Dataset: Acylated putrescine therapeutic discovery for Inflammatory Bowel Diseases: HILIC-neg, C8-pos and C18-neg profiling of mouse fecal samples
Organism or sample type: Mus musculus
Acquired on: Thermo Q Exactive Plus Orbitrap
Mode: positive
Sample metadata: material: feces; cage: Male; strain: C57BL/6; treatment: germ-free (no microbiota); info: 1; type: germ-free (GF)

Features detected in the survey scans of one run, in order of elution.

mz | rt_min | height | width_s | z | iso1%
536.504 | 7.94 | 3.3e5 | 3 | - | -
279.232 | 7.94 | 3.0e5 | 5 | - | -
681.579 | 7.94 | 2.1e5 | 3 | - | -
396.371 | 7.94 | 1.9e5 | 3 | - | -
705.855 | 7.94 | 1.8e5 | 3 | - | -
453.369 | 7.94 | 7.1e5 | 5 | 1 | 27
425.378 | 7.94 | 5.7e5 | 4 | - | -
643.973 | 7.94 | 3.2e5 | 9 | - | -
666.487 | 7.95 | 2.9e5 | 6 | - | -
774.904 | 7.95 | 8.4e5 | 8 | 1 | 19
395.368 | 7.95 | 5.6e5 | 4 | - | -
527.150 | 7.95 | 2.5e5 | 7 | - | -
628.552 | 7.95 | 2.5e5 | 3 | 1 | 43
748.593 | 7.95 | 2.1e5 | 4 | - | -
734.630 | 7.95 | 4.5e5 | 6 | 1 | 53
654.979 | 7.95 | 3.1e5 | 6 | 1 | 27
1035.765 | 7.95 | 2.3e5 | 6 | 2 | 105
447.360 | 7.95 | 2.3e5 | 6 | 1 | 33
527.401 | 7.95 | 2.1e5 | 5 | - | -
729.506 | 7.95 | 1.8e5 | 3 | - | -
426.381 | 7.95 | 1.8e5 | 4 | - | -
585.687 | 7.96 | 6.0e5 | 8 | 2 | 40
585.937 | 7.96 | 4.3e5 | 7 | - | -
556.531 | 7.96 | 2.5e5 | 6 | 1 | 45
644.725 | 7.96 | 2.2e5 | 5 | - | -
697.858 | 7.96 | 1.8e5 | 9 | - | -
759.894 | 7.97 | 7.6e5 | 9 | 1 | 45
442.405 | 7.97 | 2.2e5 | 5 | - | -
682.849 | 7.97 | 7.8e5 | 8 | - | -
775.239 | 7.97 | 5.3e5 | 7 | - | -
585.436 | 7.97 | 4.3e5 | 8 | - | -
599.504 | 7.97 | 2.7e5 | 5 | - | -
548.504 | 7.97 | 2.2e5 | 4 | 1 | 55
852.619 | 7.97 | 1.8e5 | 7 | - | -
574.931 | 7.98 | 4.8e5 | 7 | - | -
644.223 | 7.98 | 4.4e5 | 7 | - | -
719.570 | 7.99 | 6.5e5 | 3 | 1 | 44
689.560 | 7.99 | 6.2e5 | 4 | - | -
633.217 | 7.99 | 5.0e5 | 9 | 2 | 43
632.966 | 7.99 | 4.3e5 | 7 | 2 | 88
644.473 | 7.99 | 4.1e5 | 7 | - | -
1013.752 | 7.99 | 4.1e5 | 8 | - | -
608.609 | 7.99 | 3.6e5 | 4 | 1 | 49
876.561 | 7.99 | 3.2e5 | 4 | 1 | 46
475.379 | 7.99 | 2.2e5 | 4 | 1 | 41
526.899 | 7.99 | 2.0e5 | 5 | - | -
411.362 | 7.99 | 7.3e5 | 4 | 1 | 35
542.494 | 7.99 | 2.6e5 | 4 | 1 | 47
852.953 | 7.99 | 2.4e5 | 7 | - | -
564.175 | 7.99 | 2.3e5 | 8 | - | -
574.680 | 7.99 | 5.8e5 | 7 | 2 | 39
563.423 | 7.99 | 4.2e5 | 7 | 2 | 88
760.229 | 8.00 | 9.3e5 | 8 | 3 | 71
560.504 | 8.00 | 9.1e5 | 4 | 1 | 41
636.497 | 8.00 | 4.7e5 | 4 | 1 | 36
574.430 | 8.00 | 4.6e5 | 7 | - | -
1014.253 | 8.00 | 4.2e5 | 9 | 2 | 65
837.943 | 8.00 | 2.9e5 | 7 | 1 | 67
690.563 | 8.00 | 2.6e5 | 4 | - | -
516.394 | 8.00 | 1.8e5 | 4 | - | -
745.219 | 8.00 | 9.1e5 | 8 | 3 | 110
582.486 | 8.00 | 6.8e5 | 4 | 1 | 40
853.288 | 8.00 | 2.1e5 | 5 | - | -
516.144 | 8.00 | 2.0e5 | 8 | 2 | 39
621.960 | 8.01 | 4.2e5 | 7 | - | -
838.278 | 8.01 | 3.1e5 | 6 | 3 | 78
563.674 | 8.02 | 5.1e5 | 8 | - | -
742.538 | 8.03 | 5.6e5 | 5 | 1 | 45
823.268 | 8.03 | 3.4e5 | 7 | 3 | 119
680.747 | 8.03 | 2.4e5 | 8 | - | -
743.678 | 8.03 | 2.1e5 | 4 | 1 | 50
667.613 | 8.03 | 1.8e5 | 3 | - | -
552.667 | 8.03 | 4.5e5 | 9 | - | -
552.918 | 8.04 | 3.3e5 | 9 | - | -
611.705 | 8.04 | 2.2e5 | 8 | - | -
716.667 | 8.04 | 2.1e5 | 3 | 1 | 48
622.462 | 8.04 | 3.7e5 | 8 | - | -
622.712 | 8.04 | 2.0e5 | 10 | - | -
707.606 | 8.05 | 2.0e5 | 3 | - | -
553.169 | 8.05 | 1.8e5 | 7 | - | -
611.204 | 8.05 | 5.7e5 | 8 | - | -
610.953 | 8.05 | 4.2e5 | 9 | 1 | 31
622.211 | 8.06 | 5.5e5 | 8 | - | -
665.656 | 8.06 | 4.9e5 | 4 | 1 | 46
552.414 | 8.06 | 3.6e5 | 7 | - | -
808.593 | 8.06 | 3.6e5 | 9 | 3 | 127
680.998 | 8.06 | 1.9e5 | 6 | - | -
450.157 | 8.06 | 1.8e5 | 32 | - | -
730.878 | 8.07 | 1.0e6 | 9 | 3 | 71
611.455 | 8.08 | 4.3e5 | 8 | - | -
589.442 | 8.08 | 4.1e5 | 10 | - | -
809.596 | 8.08 | 2.0e5 | 9 | - | -
449.376 | 8.08 | 1.2e6 | 4 | 1 | 33
578.513 | 8.08 | 9.8e5 | 5 | 1 | 41
600.197 | 8.08 | 7.1e5 | 8 | - | -
793.917 | 8.08 | 4.6e5 | 8 | 3 | 135
809.262 | 8.08 | 4.0e5 | 9 | - | -
541.912 | 8.08 | 3.0e5 | 8 | - | -
669.991 | 8.08 | 2.4e5 | 6 | - | -
669.741 | 8.09 | 2.9e5 | 7 | - | -
702.196 | 8.09 | 7.0e5 | 9 | - | -
599.947 | 8.09 | 4.7e5 | 8 | 2 | 101
600.699 | 8.09 | 2.4e5 | 6 | - | -
794.585 | 8.10 | 5.5e5 | 8 | - | -
1043.275 | 8.10 | 4.2e5 | 8 | - | -
530.404 | 8.10 | 3.1e5 | 8 | - | -
658.483 | 8.10 | 3.0e5 | 6 | 2 | 99
589.692 | 8.10 | 2.3e5 | 7 | - | -
715.868 | 8.10 | 1.0e6 | 9 | - | -
458.436 | 8.10 | 5.1e5 | 4 | 1 | 34
872.301 | 8.10 | 1.9e5 | 5 | - | -
556.530 | 8.11 | 1.1e6 | 5 | 1 | 42
541.661 | 8.11 | 4.2e5 | 9 | - | -
658.734 | 8.11 | 3.8e5 | 8 | - | -
722.554 | 8.11 | 5.5e5 | 3 | - | -
588.940 | 8.11 | 5.0e5 | 7 | 1 | 20
530.654 | 8.11 | 3.9e5 | 8 | 2 | 35
638.609 | 8.11 | 3.8e5 | 4 | 1 | 55
541.410 | 8.11 | 3.3e5 | 7 | - | -
794.920 | 8.11 | 2.6e5 | 9 | - | -
530.905 | 8.11 | 2.5e5 | 9 | - | -
668.619 | 8.12 | 6.7e5 | 4 | 1 | 44
700.572 | 8.12 | 4.6e5 | 3 | 1 | 43
578.686 | 8.12 | 2.2e5 | 8 | - | -
779.242 | 8.12 | 5.8e5 | 9 | 3 | 134
857.626 | 8.12 | 2.8e5 | 7 | 3 | 82
648.229 | 8.12 | 2.2e5 | 6 | - | -
618.630 | 8.12 | 1.8e5 | 3 | 1 | 51
702.532 | 8.12 | 2.6e5 | 7 | - | -
723.558 | 8.12 | 2.2e5 | 4 | - | -
764.567 | 8.13 | 7.3e5 | 9 | 3 | 129
589.191 | 8.13 | 5.9e5 | 9 | - | -
412.415 | 8.13 | 3.9e5 | 3 | 1 | 34
546.486 | 8.13 | 2.9e5 | 4 | 1 | 40
842.615 | 8.13 | 2.5e5 | 7 | - | -
699.593 | 8.13 | 2.0e5 | 4 | 1 | 33
706.264 | 8.13 | 1.9e5 | 5 | - | -
659.235 | 8.13 | 1.8e5 | 7 | - | -
578.184 | 8.13 | 5.4e5 | 9 | - | -
524.504 | 8.13 | 5.0e5 | 3 | 1 | 42
479.408 | 8.13 | 5.0e5 | 4 | 1 | 28
1042.773 | 8.13 | 3.1e5 | 8 | 1 | 87
433.404 | 8.13 | 2.9e5 | 4 | 1 | 28
457.426 | 8.13 | 2.4e5 | 3 | - | -
369.352 | 8.13 | 2.1e5 | 3 | - | -
637.222 | 8.13 | 2.0e5 | 8 | - | -
279.232 | 8.13 | 1.8e5 | 6 | - | -
664.492 | 8.14 | 5.7e5 | 4 | 1 | 44
636.972 | 8.14 | 4.7e5 | 7 | - | -
577.933 | 8.14 | 4.6e5 | 7 | 2 | 98
647.727 | 8.14 | 4.6e5 | 7 | - | -
474.452 | 8.14 | 4.2e5 | 3 | 1 | 31
843.284 | 8.14 | 3.3e5 | 5 | - | -
506.494 | 8.14 | 2.3e5 | 3 | 1 | 37
857.291 | 8.14 | 2.0e5 | 7 | - | -
540.536 | 8.15 | 8.8e5 | 3 | 1 | 36
554.515 | 8.15 | 4.3e5 | 4 | 1 | 45
647.477 | 8.15 | 3.6e5 | 7 | 2 | 108
828.609 | 8.15 | 3.2e5 | 8 | - | -
455.410 | 8.15 | 2.9e5 | 4 | 1 | 29
430.426 | 8.15 | 2.1e5 | 4 | - | -
435.381 | 8.15 | 1.8e5 | 3 | - | -
560.504 | 8.15 | 1.1e6 | 4 | 1 | 42
786.573 | 8.15 | 3.7e5 | 4 | 1 | 48
827.940 | 8.15 | 3.0e5 | 8 | - | -
750.894 | 8.16 | 3.9e5 | 7 | - | -
536.504 | 8.16 | 6.1e5 | 4 | 1 | 37
636.721 | 8.16 | 4.9e5 | 7 | - | -
558.487 | 8.16 | 2.5e5 | 4 | 1 | 39
843.619 | 8.16 | 1.8e5 | 5 | - | -
415.394 | 8.16 | 9.7e5 | 4 | 1 | 34
749.891 | 8.16 | 8.2e5 | 8 | 3 | 122
625.714 | 8.16 | 5.5e5 | 7 | - | -
625.464 | 8.16 | 4.2e5 | 9 | 2 | 91
857.516 | 8.16 | 2.9e5 | 4 | 1 | 50
432.420 | 8.16 | 2.7e5 | 3 | 1 | 34
828.274 | 8.17 | 4.4e5 | 8 | - | -
567.429 | 8.17 | 4.2e5 | 7 | - | -
842.950 | 8.17 | 3.3e5 | 8 | - | -
835.534 | 8.17 | 6.4e5 | 3 | 1 | 44
684.251 | 8.18 | 2.0e5 | 8 | 2 | 72
828.943 | 8.18 | 1.8e5 | 8 | - | -
614.708 | 8.18 | 6.3e5 | 8 | - | -
695.258 | 8.18 | 2.0e5 | 6 | - | -
567.178 | 8.19 | 5.3e5 | 10 | 2 | 36
566.927 | 8.19 | 5.0e5 | 8 | - | -
718.539 | 8.19 | 4.1e5 | 5 | 1 | 42
684.000 | 8.19 | 2.0e5 | 6 | 2 | 83
814.268 | 8.19 | 2.0e5 | 9 | - | -
626.216 | 8.19 | 3.5e5 | 4 | - | -
707.542 | 8.20 | 5.7e5 | 4 | 1 | 26
762.609 | 8.20 | 4.9e5 | 3 | - | -
556.673 | 8.20 | 1.8e5 | 8 | - | -
430.377 | 8.20 | 4.4e5 | 8 | 1 | 26
615.209 | 8.20 | 2.5e5 | 7 | - | -
735.216 | 8.21 | 8.9e5 | 9 | 3 | 121
555.920 | 8.21 | 4.2e5 | 8 | 2 | 77
813.265 | 8.21 | 3.9e5 | 7 | 3 | 135
736.219 | 8.21 | 3.7e5 | 9 | - | -
473.399 | 8.21 | 2.6e5 | 7 | 1 | 32
763.613 | 8.21 | 2.5e5 | 3 | - | -
758.561 | 8.21 | 2.0e5 | 6 | - | -
785.595 | 8.21 | 1.9e5 | 4 | - | -
614.457 | 8.21 | 4.5e5 | 9 | 2 | 108
673.496 | 8.21 | 2.9e5 | 7 | - | -
556.171 | 8.22 | 5.1e5 | 7 | - | -
490.426 | 8.22 | 6.5e5 | 7 | 1 | 35
544.914 | 8.22 | 4.5e5 | 8 | 1 | 21
544.510 | 8.22 | 3.5e5 | 4 | 1 | 38
673.245 | 8.22 | 3.2e5 | 6 | - | -
799.592 | 8.22 | 2.6e5 | 7 | - | -
562.520 | 8.23 | 9.9e5 | 4 | 1 | 44
735.884 | 8.23 | 7.4e5 | 10 | 1 | 8
545.165 | 8.23 | 5.5e5 | 9 | - | -
603.450 | 8.23 | 4.5e5 | 7 | - | -
662.238 | 8.23 | 3.6e5 | 7 | 2 | 52
662.489 | 8.23 | 2.9e5 | 9 | - | -
672.994 | 8.23 | 2.0e5 | 7 | - | -
536.166 | 8.23 | 6.4e5 | 4 | 1 | 54
798.589 | 8.23 | 5.1e5 | 8 | 3 | 119
545.416 | 8.24 | 4.2e5 | 7 | - | -
1071.793 | 8.24 | 2.3e5 | 9 | - | -
725.556 | 8.25 | 9.2e5 | 4 | 1 | 42
603.701 | 8.25 | 6.4e5 | 9 | 2 | 44
661.987 | 8.25 | 2.7e5 | 9 | 1 | 41
488.410 | 8.25 | 2.0e5 | 3 | 1 | 35
784.248 | 8.25 | 7.5e5 | 9 | 1 | 20
780.554 | 8.25 | 5.9e5 | 4 | 1 | 44
603.952 | 8.25 | 5.0e5 | 7 | - | -
592.946 | 8.25 | 4.5e5 | 9 | - | -
1072.295 | 8.25 | 3.4e5 | 7 | 2 | 70
651.733 | 8.25 | 2.1e5 | 7 | - | -
650.981 | 8.26 | 3.0e5 | 8 | 2 | 116
721.878 | 8.26 | 2.5e5 | 7 | - | -
545.666 | 8.26 | 2.0e5 | 8 | - | -
581.688 | 8.27 | 6.3e5 | 7 | - | -
721.544 | 8.27 | 6.3e5 | 9 | - | -
592.695 | 8.27 | 6.1e5 | 9 | 2 | 45
592.444 | 8.27 | 5.2e5 | 9 | - | -
636.469 | 8.27 | 4.1e5 | 5 | - | -
582.546 | 8.27 | 2.6e5 | 4 | 1 | 40
569.382 | 8.27 | 6.1e5 | 4 | - | -
547.400 | 8.28 | 9.5e5 | 4 | 1 | 35
744.554 | 8.28 | 7.6e5 | 4 | 1 | 43
630.510 | 8.28 | 5.1e5 | 4 | 1 | 49
635.465 | 8.28 | 7.9e5 | 4 | - | -
769.907 | 8.28 | 6.1e5 | 9 | - | -
651.231 | 8.28 | 4.7e5 | 7 | - | -
639.974 | 8.28 | 3.5e5 | 8 | 2 | 120
784.917 | 8.28 | 2.8e5 | 7 | - | -
847.287 | 8.28 | 2.3e5 | 7 | 3 | 145
407.320 | 8.28 | 2.3e5 | 4 | 1 | 24
604.528 | 8.28 | 2.5e5 | 4 | 1 | 49
570.385 | 8.28 | 2.3e5 | 4 | 1 | 28
724.570 | 8.29 | 7.0e5 | 4 | 1 | 31
770.241 | 8.29 | 3.4e5 | 8 | - | -
702.588 | 8.29 | 2.8e5 | 4 | - | -
475.308 | 8.29 | 2.2e5 | 4 | - | -
934.647 | 8.29 | 7.8e5 | 4 | 1 | 56
783.914 | 8.29 | 5.3e5 | 9 | - | -
512.447 | 8.29 | 2.9e5 | 3 | 1 | 36
582.190 | 8.29 | 2.6e5 | 7 | - | -
449.154 | 8.30 | 6.0e5 | 135 | - | -
640.225 | 8.30 | 5.3e5 | 6 | - | -
451.412 | 8.30 | 2.8e5 | 4 | 1 | 27
768.554 | 8.30 | 1.9e5 | 4 | - | -
688.006 | 8.30 | 2.1e5 | 5 | - | -
581.939 | 8.31 | 4.7e5 | 8 | - | -
832.611 | 8.31 | 3.4e5 | 7 | 3 | 116
754.563 | 8.31 | 7.1e5 | 9 | 1 | 54
607.391 | 8.31 | 1.9e5 | 3 | 1 | 45
769.238 | 8.32 | 6.6e5 | 9 | 3 | 134
536.504 | 8.32 | 3.1e5 | 4 | 1 | 48
558.487 | 8.32 | 1.8e5 | 4 | 1 | 39
570.682 | 8.32 | 5.7e5 | 8 | - | -
687.504 | 8.32 | 1.8e5 | 7 | - | -
570.431 | 8.32 | 4.7e5 | 8 | 2 | 83
676.498 | 8.32 | 1.9e5 | 9 | - | -
571.183 | 8.32 | 1.9e5 | 9 | - | -
581.436 | 8.33 | 9.1e5 | 7 | 1 | 31
550.417 | 8.33 | 5.6e5 | 4 | - | -
833.281 | 8.33 | 4.0e5 | 7 | - | -
376.297 | 8.33 | 2.5e5 | 17 | - | -
754.897 | 8.33 | 1.1e6 | 8 | 3 | 70
628.967 | 8.33 | 5.3e5 | 7 | 2 | 87
740.522 | 8.33 | 5.0e5 | 3 | 1 | 49
817.936 | 8.33 | 3.8e5 | 9 | 3 | 139
872.540 | 8.33 | 2.8e5 | 4 | 1 | 47
573.407 | 8.33 | 2.6e5 | 30 | - | -
687.755 | 8.33 | 2.5e5 | 6 | 2 | 51
622.613 | 8.33 | 2.4e5 | 4 | 1 | 33
629.218 | 8.34 | 6.5e5 | 7 | 2 | 39
618.212 | 8.34 | 6.4e5 | 7 | 2 | 41
640.726 | 8.34 | 2.3e5 | 6 | - | -
410.762 | 8.34 | 2.0e5 | 3 | 2 | 45
425.399 | 8.34 | 2.0e5 | 5 | 1 | 31
549.409 | 8.34 | 1.8e5 | 7 | - | -
559.424 | 8.34 | 6.0e5 | 9 | - | -
552.430 | 8.34 | 2.8e5 | 10 | - | -
889.530 | 8.34 | 1.8e5 | 4 | 1 | 60
617.961 | 8.35 | 4.8e5 | 7 | 2 | 104
519.360 | 8.35 | 1.8e5 | 18 | - | -
665.491 | 8.36 | 2.5e5 | 7 | - | -
806.569 | 8.36 | 7.3e5 | 5 | 1 | 50
740.891 | 8.36 | 5.8e5 | 8 | - | -
676.999 | 8.36 | 2.8e5 | 6 | - | -
559.926 | 8.36 | 4.8e5 | 8 | - | -
559.675 | 8.37 | 7.1e5 | 8 | 2 | 41
564.536 | 8.38 | 5.9e5 | 3 | 1 | 38
803.261 | 8.38 | 4.8e5 | 10 | - | -
676.748 | 8.38 | 2.9e5 | 7 | - | -
556.473 | 8.38 | 1.9e5 | 3 | - | -
586.518 | 8.38 | 6.4e5 | 4 | 1 | 43
665.742 | 8.38 | 4.4e5 | 7 | - | -
734.562 | 8.38 | 2.8e5 | 4 | - | -
734.630 | 8.38 | 2.2e5 | 6 | 1 | 68
607.957 | 8.38 | 1.8e5 | 6 | - | -
607.205 | 8.39 | 7.0e5 | 7 | 2 | 38
803.930 | 8.39 | 5.5e5 | 9 | - | -
576.476 | 8.39 | 4.2e5 | 4 | 1 | 40
723.520 | 8.39 | 1.9e5 | 3 | 1 | 66
786.574 | 8.39 | 1.9e5 | 5 | 1 | 59
773.584 | 8.39 | 2.9e5 | 3 | - | -
804.264 | 8.39 | 2.9e5 | 7 | - | -
665.992 | 8.39 | 2.7e5 | 7 | - | -
781.574 | 8.39 | 2.3e5 | 3 | - | -
654.735 | 8.40 | 4.3e5 | 9 | - | -
606.954 | 8.40 | 4.7e5 | 9 | 2 | 113
666.243 | 8.40 | 2.4e5 | 2 | - | -
803.595 | 8.41 | 6.1e5 | 7 | - | -
788.586 | 8.41 | 5.9e5 | 8 | - | -
596.199 | 8.41 | 5.9e5 | 10 | - | -
789.254 | 8.41 | 5.8e5 | 9 | - | -
654.484 | 8.41 | 3.5e5 | 8 | - | -
881.644 | 8.41 | 2.0e5 | 7 | - | -
801.549 | 8.42 | 1.0e6 | 3 | 1 | 48
493.422 | 8.42 | 4.1e5 | 2 | 1 | 44
643.980 | 8.42 | 3.9e5 | 7 | - | -
727.572 | 8.42 | 3.5e5 | 3 | 1 | 59
636.640 | 8.42 | 2.8e5 | 3 | 1 | 54
766.581 | 8.42 | 2.1e5 | 5 | - | -
702.517 | 8.42 | 1.8e5 | 4 | - | -
796.594 | 8.42 | 4.1e5 | 3 | 1 | 50
488.468 | 8.42 | 2.7e5 | 3 | - | -
279.232 | 8.43 | 7.5e5 | 6 | 1 | 18
867.304 | 8.43 | 2.6e5 | 7 | - | -
611.465 | 8.43 | 2.0e5 | 3 | - | -
655.488 | 8.43 | 1.9e5 | 7 | - | -
774.579 | 8.43 | 7.1e5 | 8 | - | -
643.477 | 8.43 | 5.7e5 | 4 | 1 | 23
965.617 | 8.43 | 3.4e5 | 4 | 1 | 63
789.589 | 8.43 | 3.2e5 | 7 | - | -
702.014 | 8.43 | 2.4e5 | 2 | - | -
788.920 | 8.44 | 7.1e5 | 9 | - | -
595.948 | 8.44 | 5.9e5 | 6 | 2 | 88
574.937 | 8.44 | 2.0e5 | 1 | - | -
583.452 | 8.44 | 1.9e5 | 9 | - | -
654.986 | 8.44 | 3.8e5 | 9 | - | -
691.259 | 8.44 | 3.6e5 | 4 | - | -
851.959 | 8.44 | 2.8e5 | 6 | - | -
770.569 | 8.44 | 2.2e5 | 5 | - | -
866.635 | 8.44 | 2.1e5 | 9 | 3 | 142
773.910 | 8.44 | 7.5e5 | 7 | - | -
810.733 | 8.44 | 7.3e5 | 4 | 1 | 58
837.618 | 8.44 | 4.2e5 | 8 | 3 | 77
669.496 | 8.44 | 3.8e5 | 8 | - | -
832.715 | 8.44 | 3.3e5 | 3 | 1 | 57
655.236 | 8.44 | 2.6e5 | 7 | - | -
680.754 | 8.44 | 2.2e5 | 4 | - | -
546.489 | 8.45 | 9.6e5 | 4 | - | -
573.934 | 8.45 | 8.4e5 | 7 | - | -
643.728 | 8.45 | 5.8e5 | 6 | 2 | 48
584.941 | 8.45 | 5.7e5 | 7 | 2 | 77
680.504 | 8.45 | 3.4e5 | 7 | - | -
562.483 | 8.45 | 3.0e5 | 3 | - | -
960.663 | 8.45 | 2.5e5 | 3 | 1 | 65
720.555 | 8.45 | 6.5e5 | 4 | 1 | 45
621.464 | 8.45 | 5.6e5 | 3 | - | -
852.294 | 8.45 | 3.7e5 | 8 | 3 | 95
431.388 | 8.45 | 2.7e5 | 4 | - | -
771.573 | 8.45 | 2.0e5 | 6 | - | -
759.234 | 8.46 | 1.1e6 | 9 | - | -
708.463 | 8.46 | 9.5e5 | 4 | 1 | 51
774.244 | 8.46 | 9.2e5 | 8 | 1 | 35
585.192 | 8.46 | 7.2e5 | 8 | 2 | 47
518.457 | 8.46 | 6.9e5 | 4 | 1 | 38
572.504 | 8.46 | 5.7e5 | 4 | 1 | 43
632.972 | 8.46 | 5.3e5 | 4 | - | -
967.773 | 8.46 | 4.2e5 | 3 | 1 | 86
822.608 | 8.46 | 3.5e5 | 9 | - | -
702.266 | 8.46 | 3.1e5 | 5 | - | -
596.700 | 8.46 | 2.7e5 | 8 | - | -
680.252 | 8.46 | 3.9e5 | 5 | - | -
547.491 | 8.46 | 3.6e5 | 4 | - | -
691.007 | 8.46 | 2.2e5 | 3 | - | -
574.437 | 8.47 | 5.9e5 | 6 | - | -
823.277 | 8.47 | 4.6e5 | 5 | - | -
837.284 | 8.47 | 4.0e5 | 6 | - | -
691.509 | 8.47 | 3.2e5 | 4 | - | -
900.992 | 8.47 | 3.1e5 | 2 | - | -
